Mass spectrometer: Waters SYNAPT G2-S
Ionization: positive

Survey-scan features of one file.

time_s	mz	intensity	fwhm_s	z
444	162.8992	2.0e2	28	-
448	176.8755	1.3e3	20	-
448	160.9018	1.1e3	16	-
448	240.1092	1.0e3	16	-
448	274.0930	4.0e2	25	-
448	118.1876	3.8e2	25	-
448	118.1925	2.6e2	20	-
448	132.0563	2.2e2	28	-
448	717.3646	2.0e2	28	-
453	220.0828	1.4e3	28	-
453	550.6266	6.0e2	31	-
453	118.1146	5.0e2	33	-
453	305.1561	4.0e2	28	-
453	706.1305	3.0e2	28	-
453	688.2077	2.2e2	23	-
456	137.0462	1.3e3	61	-
456	116.9684	1.1e3	20	-
456	366.9003	9.3e2	28	-
456	803.2350	5.4e2	40	1
456	334.3353	5.3e2	28	-
456	371.2268	4.0e2	73	-
456	260.0740	3.7e2	25	-
456	327.2032	3.7e2	28	-
456	331.2051	3.5e2	20	-
461	433.2473	1.1e3	15	-
461	762.2237	8.4e2	31	-
461	350.9261	6.5e2	32	-
461	266.0935	5.8e2	16	-
461	688.3620	5.7e2	33	1
461	326.3747	5.5e2	20	-
461	725.2228	5.3e2	20	-
461	261.1317	5.3e2	28	-
461	762.2038	5.3e2	33	-
461	255.0881	4.5e2	36	-
461	836.2442	4.4e2	56	-
461	118.1093	3.4e2	36	-
461	310.1282	2.8e2	20	-
464	100.0761	1.1e3	16	-
464	181.1696	8.4e2	65	-
464	688.1943	6.6e2	36	-
464	273.1685	5.5e2	28	-
464	222.1714	5.3e2	16	-
464	318.1894	4.3e2	23	-
464	177.1118	3.0e2	32	-
464	354.2843	2.5e2	28	-
464	429.2400	2.0e2	28	-
468	184.0903	1.5e3	20	-
468	182.0748	1.1e3	12	-
468	310.9742	9.1e2	36	-
468	272.1969	8.5e2	12	-
468	479.9518	7.3e2	25	-
468	663.4529	6.3e2	60	1
468	179.0341	5.2e2	23	-
468	723.9754	3.9e2	28	-
468	120.9828	3.1e2	15	-
468	125.0713	3.1e2	28	-
468	375.2129	3.0e2	81	-
468	476.3047	2.8e2	40	-
468	239.1476	2.6e2	28	-
472	283.1221	1.4e3	28	-
472	178.0434	9.6e2	16	-
472	203.9311	9.3e2	36	-
472	217.1044	9.0e2	33	-
472	848.9912	8.7e2	45	-
472	489.9137	8.3e2	33	-
472	636.9132	5.6e2	28	-
472	687.2091	5.4e2	48	-
472	180.1018	5.2e2	20	-
472	658.8990	5.1e2	20	-
472	207.0315	5.0e2	28	-
472	497.9230	4.4e2	25	-
472	170.0934	4.3e2	28	-
472	233.0780	4.2e2	53	-
472	369.3832	4.0e2	37	-
472	283.0455	2.5e2	53	-
476	420.1167	1.6e3	12	-
476	332.9554	1.3e3	33	-
476	833.0105	1.1e3	36	-
476	294.9988	9.1e2	32	-
476	473.9326	8.1e2	25	-
476	124.0873	6.9e2	35	-
476	457.9603	6.6e2	35	-
476	280.0964	5.9e2	48	-
476	721.5008	5.3e2	45	-
476	187.9567	4.7e2	28	-
476	192.1381	3.7e2	28	-
476	195.1223	2.6e2	23	-
481	169.9860	1.5e3	40	-
481	848.9816	1.3e3	48	-
481	310.9637	1.2e3	43	-
481	326.9418	1.0e3	33	-
481	723.9619	9.3e2	28	-
481	146.0441	8.8e2	17	-
481	249.0361	7.3e2	25	-
481	835.0039	7.0e2	40	-
481	420.0164	7.0e2	28	-
481	126.0376	6.1e2	21	-
481	828.9941	5.5e2	28	-
481	598.9526	5.0e2	45	-
481	761.9224	4.4e2	28	-
481	309.2165	3.7e2	56	-
481	614.9300	2.9e2	20	-
484	311.1166	1.6e3	17	-
484	255.0907	1.6e3	36	-
484	216.0535	1.5e3	17	-
484	141.0661	1.4e3	33	-
484	118.0654	1.4e3	15	-
484	200.0766	1.2e3	20	-
484	473.9403	1.2e3	35	-
484	451.9582	1.1e3	45	-
484	561.0004	1.1e3	28	-
484	209.0952	8.9e2	15	-
484	420.0102	7.6e2	45	-
484	268.2627	6.3e2	36	-
484	670.0383	5.5e2	28	-
484	576.9710	5.2e2	43	-
484	831.0021	4.5e2	37	-
484	701.9780	4.2e2	32	-
484	496.3393	4.1e2	36	-
484	819.0081	4.0e2	25	-
484	182.1906	4.0e2	80	-
484	328.9417	3.5e2	28	-
484	756.4993	2.8e2	28	-
489	648.0549	1.4e3	17	-
489	378.0459	1.4e3	20	-
489	826.9995	1.3e3	25	-
489	147.9917	1.2e3	45	-
489	812.0227	1.0e3	32	-
489	801.0348	8.9e2	17	-
489	525.0398	8.7e2	25	-
489	275.0033	8.0e2	28	-
489	121.0646	7.1e2	28	-
489	686.0224	6.8e2	24	-
489	795.0413	6.6e2	36	-
489	593.5386	6.5e2	15	-
489	719.5531	6.2e2	20	-
489	165.9744	6.2e2	40	-
489	738.5260	6.0e2	25	-
489	157.0978	5.2e2	25	-
489	142.0355	4.7e2	53	-
489	757.5083	4.5e2	15	-
489	346.3079	4.2e2	84	-
489	808.0216	4.1e2	15	-
489	703.9796	3.3e2	24	-
489	477.2985	3.3e2	56	-
489	283.1740	3.2e2	76	-
489	294.9872	3.0e2	35	-
492	400.0154	1.5e3	25	-
492	628.0746	1.3e3	20	-
492	104.0710	1.1e3	17	-
492	144.1384	9.9e2	17	-
492	240.2682	9.7e2	61	-
492	601.5246	9.6e2	17	-
492	656.0438	8.2e2	20	-
492	675.0240	8.1e2	20	-
492	701.9884	8.0e2	35	-
492	737.5301	7.9e2	20	-
492	108.9959	7.7e2	24	-
492	777.0670	7.4e2	20	-
492	270.0084	6.9e2	24	-
492	726.5430	6.7e2	20	-
492	399.0201	5.9e2	20	-
492	395.0236	5.8e2	17	-
492	771.0611	4.3e2	17	-
492	140.0021	4.0e2	84	-
492	166.0020	3.4e2	17	-
496	228.0980	1.6e3	17	-
496	230.2476	1.4e3	61	-
496	127.0214	1.3e3	33	-
496	240.2323	1.2e3	33	-
496	276.1427	1.1e3	28	-
496	683.0104	7.0e2	17	-
496	791.0296	6.2e2	25	-
496	282.0507	5.2e2	48	-
496	101.0085	4.8e2	48	-
496	125.1132	4.8e2	16	-
496	168.0664	4.7e2	20	-
496	140.0703	4.6e2	28	-
496	273.1658	4.4e2	25	-
496	545.0232	3.4e2	40	-
496	211.1006	3.4e2	32	-
496	342.0161	3.2e2	49	-
496	664.4570	3.1e2	32	-
501	469.0447	1.2e3	36	-
501	139.0507	7.5e2	20	-
501	217.1176	7.4e2	28	-
501	323.1952	6.6e2	36	-
501	357.0665	6.0e2	20	-
501	356.0693	5.9e2	68	-
501	277.0882	4.7e2	28	-
501	258.1330	4.3e2	33	-
501	188.0915	3.3e2	28	-
501	838.2295	3.3e2	25	-
501	152.0703	3.3e2	23	-
504	226.1802	1.4e3	52	-
504	209.1536	1.2e3	28	-
504	184.0604	1.0e3	16	-
504	158.9969	8.4e2	36	-
504	180.0872	7.7e2	20	-
504	143.0194	6.2e2	33	-
504	143.0826	6.2e2	20	-
504	496.3358	3.3e2	20	-
509	144.0655	1.4e3	16	-
509	162.0761	8.5e2	28	-
509	105.0546	4.9e2	16	-
509	164.0912	4.5e2	28	-
509	339.0580	4.5e2	16	-
512	212.1046	7.9e2	16	-
512	226.1424	3.9e2	48	-
517	399.0878	1.5e3	20	-
517	415.0359	8.0e2	28	1
517	267.1353	6.4e2	15	-
517	328.2219	4.6e2	20	-
517	340.2243	3.6e2	20	-
521	837.2314	6.2e2	105	-
521	285.3346	4.5e2	16	-
521	173.1298	3.9e2	28	-
524	409.1827	6.9e2	65	-
524	446.6838	6.7e2	32	-
524	162.8995	6.2e2	57	-
524	138.9198	4.0e2	28	-
524	497.2352	3.8e2	37	-
524	483.2148	3.6e2	85	-
529	117.0549	1.5e3	24	-
529	195.9941	1.5e3	17	-
529	156.0424	1.4e3	32	-
529	310.1145	1.1e3	17	-
529	244.0748	1.1e3	17	-
529	326.1085	8.2e2	20	-
529	594.6047	7.1e2	25	-
529	372.8287	6.3e2	25	-
529	584.5911	4.4e2	20	-
529	571.2709	4.2e2	17	-
532	414.7618	1.5e3	21	-
532	606.6390	1.3e3	20	-
532	330.8184	1.3e3	25	-
532	552.6736	1.3e3	25	-
532	790.5324	1.2e3	17	-
532	456.6945	1.2e3	21	-
532	470.7263	1.1e3	21	-
532	754.5682	1.0e3	20	-
532	571.6320	9.2e2	21	-
532	521.6512	8.5e2	17	-
532	514.6981	8.2e2	28	-
532	688.5863	8.1e2	21	-
532	444.6845	7.7e2	33	-
532	332.8159	7.5e2	21	-
532	648.6517	7.0e2	17	-
532	690.5881	7.0e2	17	-
532	714.6076	6.8e2	25	-
532	222.8228	6.8e2	28	-
532	234.9170	6.7e2	21	-
532	608.7155	5.7e2	17	-
532	494.6899	5.7e2	25	-
532	786.4832	4.6e2	28	-
532	534.6957	4.1e2	17	-
532	568.7035	4.1e2	20	-
532	614.6245	3.8e2	20	-
532	756.5596	3.5e2	25	-
532	125.0174	3.2e2	21	-
537	550.6343	1.5e3	21	1
537	654.6082	1.3e3	20	-
537	526.6301	1.3e3	28	-
537	572.6323	1.2e3	17	1
537	792.5223	1.1e3	25	-
537	522.6527	1.1e3	20	-
537	648.5726	9.7e2	28	-
537	512.6605	9.5e2	28	-
537	549.6332	9.0e2	17	-
537	790.5164	9.0e2	25	-
537	566.7056	7.6e2	17	-
537	620.5872	7.6e2	25	-
537	628.5774	7.5e2	25	-
537	694.5656	7.2e2	21	-
537	641.5866	7.1e2	20	-
537	784.4880	7.0e2	28	-
537	622.6094	6.7e2	21	-
537	610.5985	6.6e2	25	-
537	559.6189	6.5e2	28	-
537	671.5864	6.4e2	20	-
537	396.7876	5.8e2	28	-
537	672.5897	5.8e2	24	-
537	510.7367	5.3e2	24	-
537	744.5560	4.3e2	17	-
537	736.5849	4.3e2	21	-
537	709.1222	4.2e2	33	-
537	778.5146	3.6e2	28	-
537	585.2851	3.0e2	65	-
541	692.5618	1.4e3	25	-
541	646.5729	1.1e3	25	-
541	828.4858	1.1e3	20	-
541	523.6523	9.7e2	25	-
541	438.7217	7.4e2	28	-
541	753.5583	7.2e2	20	-
541	347.1796	6.9e2	37	-
541	146.0814	6.7e2	20	-
541	439.1920	6.6e2	60	-
541	583.6191	6.5e2	25	-
541	614.6538	6.2e2	25	-
541	390.7157	6.0e2	37	-
541	783.1344	5.9e2	24	-
541	752.5782	5.7e2	28	-
541	582.5946	5.4e2	32	-
541	666.5436	5.1e2	15	-
541	772.5463	4.6e2	25	-
545	690.5723	1.5e3	12	-
545	321.1303	1.4e3	57	-
545	458.4710	1.1e3	88	-
545	375.2129	1.0e3	52	-
545	354.7801	7.9e2	37	-
545	800.2455	7.4e2	57	1
545	289.1398	7.2e2	40	-
545	347.1829	6.7e2	57	-
545	388.7191	4.6e2	28	-
545	674.5878	4.4e2	28	-
545	452.7563	3.7e2	25	-
549	365.1552	1.3e3	57	-
549	277.1037	1.3e3	48	-
549	298.8127	1.0e3	40	-
549	799.2400	8.0e2	20	-
549	453.2075	6.0e2	32	-
549	395.1662	5.9e2	57	-
549	640.5881	4.6e2	24	-
549	177.1123	4.2e2	40	-
552	269.1155	1.5e3	20	-
552	157.0493	1.4e3	15	-
552	279.6860	1.1e3	33	-
552	166.1076	8.8e2	32	-
552	527.2449	6.5e2	50	-
552	351.0992	6.3e2	48	-
552	483.2216	5.6e2	24	-
552	121.0400	5.3e2	24	-
552	351.1399	4.0e2	53	-
552	515.5370	3.4e2	33	-
552	201.9337	3.4e2	25	-
552	417.0337	3.3e2	24	-
557	258.2792	1.3e3	33	-
557	224.1281	1.3e3	40	-
557	188.1278	1.2e3	24	-
557	510.1936	7.9e2	20	-
557	138.0557	6.3e2	20	-
557	125.0715	5.7e2	28	-
557	271.2010	4.8e2	24	-
557	204.1221	4.4e2	53	-
557	285.3333	4.2e2	80	-
557	237.1957	4.0e2	28	-
561	126.0917	1.6e3	17	-
561	114.0917	1.5e3	20	-
561	189.1599	1.3e3	33	-
561	130.0864	1.3e3	25	-
561	429.2392	1.2e3	32	-
561	187.1442	1.2e3	44	-
561	148.0976	1.0e3	24	-
561	280.1875	9.7e2	24	-
561	101.0713	8.9e2	24	-
561	279.0969	7.8e2	25	-
561	215.1379	7.6e2	17	-
561	721.5046	7.5e2	24	-
561	226.1440	6.2e2	20	-
561	150.1130	6.1e2	28	-
561	361.3691	5.8e2	36	-
561	348.3243	5.2e2	37	-
561	457.2706	5.2e2	52	-
561	192.1386	4.8e2	17	-
561	110.0719	4.2e2	21	-
561	206.1158	3.5e2	24	-
565	663.4520	1.3e3	17	1
565	268.2636	1.2e3	17	-
565	116.0710	7.7e2	17	-
565	252.1702	5.4e2	24	-
565	445.2928	4.9e2	20	-
565	371.0631	3.8e2	48	-
565	200.1265	3.4e2	28	-
565	111.0919	3.1e2	28	-
565	223.0242	2.9e2	33	-
569	507.0502	1.2e3	23	-
574	162.2596	1.4e3	20	-
574	162.3183	8.3e2	28	-
574	152.0702	4.2e2	32	-
574	163.0977	2.9e2	23	-
577	367.1485	1.5e3	12	-
577	162.5111	9.6e2	20	-
581	431.1390	7.2e2	16	-
581	163.3616	3.8e2	15	-
581	103.0763	3.8e2	28	-
581	103.2185	3.2e2	15	-
585	162.0926	1.3e3	25	-
585	203.1389	1.0e3	48	-
585	162.4894	9.0e2	25	-
585	162.3115	9.0e2	25	-
585	163.4307	4.3e2	15	-
585	431.0851	3.5e2	16	-
589	133.0849	1.1e3	23	-
589	114.0666	8.0e2	32	-
589	689.1988	5.5e2	170	-
589	282.1344	4.5e2	16	-
594	133.0643	7.1e2	41	-
594	613.1837	6.8e2	53	-
594	192.1392	4.3e2	98	-
594	324.9865	4.2e2	60	-
